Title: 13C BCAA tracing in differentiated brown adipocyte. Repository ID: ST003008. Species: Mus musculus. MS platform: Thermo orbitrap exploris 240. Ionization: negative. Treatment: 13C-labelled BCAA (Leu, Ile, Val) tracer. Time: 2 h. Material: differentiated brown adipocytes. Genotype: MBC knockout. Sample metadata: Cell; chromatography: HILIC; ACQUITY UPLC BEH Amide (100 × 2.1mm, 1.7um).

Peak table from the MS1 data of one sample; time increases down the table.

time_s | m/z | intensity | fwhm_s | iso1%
38 | 251.0597 | 3.9e5 | 4 | -
38 | 285.1138 | 3.5e5 | 5 | -
38 | 483.0792 | 3.0e5 | 3 | -
38 | 119.0171 | 2.3e5 | 21 | -
38 | 265.0752 | 2.1e5 | 10 | -
38 | 207.1390 | 1.8e5 | 3 | -
38 | 201.0709 | 1.7e5 | 4 | -
38 | 75.0088 | 1.7e5 | 28 | -
38 | 156.0014 | 1.6e5 | 12 | -
38 | 374.8942 | 1.5e5 | 9 | -
38 | 235.0647 | 1.4e5 | 9 | -
38 | 209.0455 | 1.1e5 | 9 | -
38 | 152.9864 | 8.6e4 | 6 | -
38 | 135.9711 | 8.3e4 | 11 | -
38 | 116.9209 | 7.8e4 | 12 | -
38 | 235.9738 | 6.3e4 | 9 | -
39 | 203.0743 | 9.0e5 | 4 | -
39 | 172.9579 | 8.6e5 | 5 | -
39 | 224.0280 | 7.8e5 | 4 | -
39 | 126.9957 | 6.8e5 | 3 | -
39 | 130.9442 | 6.6e5 | 9 | -
39 | 299.0266 | 5.5e5 | 5 | -
39 | 254.9612 | 5.1e5 | 4 | -
39 | 225.0252 | 5.0e5 | 4 | -
39 | 232.9248 | 4.9e5 | 4 | -
39 | 139.0071 | 2.6e5 | 3 | -
39 | 292.9460 | 2.1e5 | 4 | -
39 | 94.0047 | 2.0e5 | 13 | -
39 | 396.9307 | 1.9e5 | 6 | -
39 | 180.0303 | 1.5e5 | 9 | -
39 | 114.9342 | 1.4e5 | 13 | -
39 | 127.0034 | 1.4e5 | 9 | -
39 | 165.0193 | 1.2e5 | 9 | -
39 | 437.0399 | 1.2e5 | 4 | -
39 | 291.1996 | 1.1e5 | 6 | -
39 | 196.9943 | 9.1e4 | 9 | -
39 | 233.9244 | 7.6e4 | 8 | -
40 | 169.0870 | 6.0e5 | 3 | -
40 | 84.9512 | 3.1e5 | 5 | -
40 | 166.0146 | 2.7e5 | 7 | -
40 | 232.9791 | 1.4e5 | 5 | -
40 | 186.0772 | 1.4e5 | 12 | -
40 | 154.9475 | 1.4e5 | 4 | -
40 | 121.9719 | 1.4e5 | 8 | -
40 | 417.8728 | 1.1e5 | 5 | -
40 | 401.8987 | 9.9e4 | 5 | -
40 | 330.9018 | 8.3e4 | 8 | -
40 | 156.0052 | 8.3e4 | 18 | -
41 | 135.9452 | 5.5e5 | 5 | -
41 | 155.0714 | 3.8e5 | 5 | -
41 | 79.9573 | 2.3e5 | 14 | -
41 | 243.0522 | 2.2e5 | 5 | -
41 | 241.0872 | 2.1e5 | 4 | -
42 | 225.0078 | 8.5e5 | 3 | -
42 | 149.0096 | 6.7e5 | 3 | -
42 | 115.9208 | 6.0e5 | 11 | -
42 | 155.0615 | 3.3e5 | 4 | -
42 | 154.0636 | 3.3e5 | 5 | -
42 | 137.9406 | 2.1e5 | 6 | -
42 | 130.0138 | 1.7e5 | 26 | -
42 | 131.9444 | 9.6e4 | 12 | -
43 | 144.0455 | 7.5e5 | 3 | -
43 | 177.0558 | 5.0e5 | 3 | -
43 | 193.0870 | 3.8e5 | 4 | -
43 | 98.0247 | 2.1e5 | 4 | -
43 | 100.9336 | 1.6e5 | 10 | -
43 | 182.9969 | 1.3e5 | 9 | -
43 | 197.0820 | 6.2e4 | 10 | -
43 | 241.1447 | 9.1e5 | 4 | -
43 | 269.2125 | 8.5e5 | 3 | -
43 | 177.0405 | 8.3e5 | 3 | -
43 | 202.0869 | 8.2e5 | 3 | -
43 | 203.0854 | 7.7e5 | 10 | -
43 | 365.2671 | 7.6e5 | 3 | -
43 | 203.0861 | 7.2e5 | 3 | -
43 | 80.9652 | 7.2e5 | 3 | -
43 | 207.0121 | 6.6e5 | 3 | -
43 | 301.2175 | 6.4e5 | 3 | -
43 | 202.0689 | 6.3e5 | 3 | -
43 | 311.2959 | 6.3e5 | 5 | -
43 | 363.2514 | 4.4e5 | 3 | -
43 | 221.1547 | 4.0e5 | 3 | -
43 | 257.1395 | 3.5e5 | 6 | -
43 | 235.1817 | 2.8e5 | 3 | -
43 | 340.2102 | 2.7e5 | 3 | -
43 | 485.3120 | 2.4e5 | 4 | -
43 | 267.0908 | 2.3e5 | 15 | -
43 | 393.2674 | 2.3e5 | 7 | -
43 | 221.0670 | 2.2e5 | 9 | -
43 | 157.0062 | 2.1e5 | 3 | -
43 | 202.0543 | 2.1e5 | 10 | -
43 | 179.0714 | 2.0e5 | 7 | -
43 | 353.2097 | 1.8e5 | 4 | -
43 | 183.1027 | 1.5e5 | 6 | -
44 | 201.0257 | 7.0e5 | 4 | -
44 | 134.8947 | 3.2e5 | 5 | -
44 | 238.9592 | 1.9e5 | 3 | -
44 | 136.8917 | 1.1e5 | 8 | -
44 | 118.9696 | 8.3e4 | 10 | -
45 | 143.9915 | 6.5e5 | 15 | -
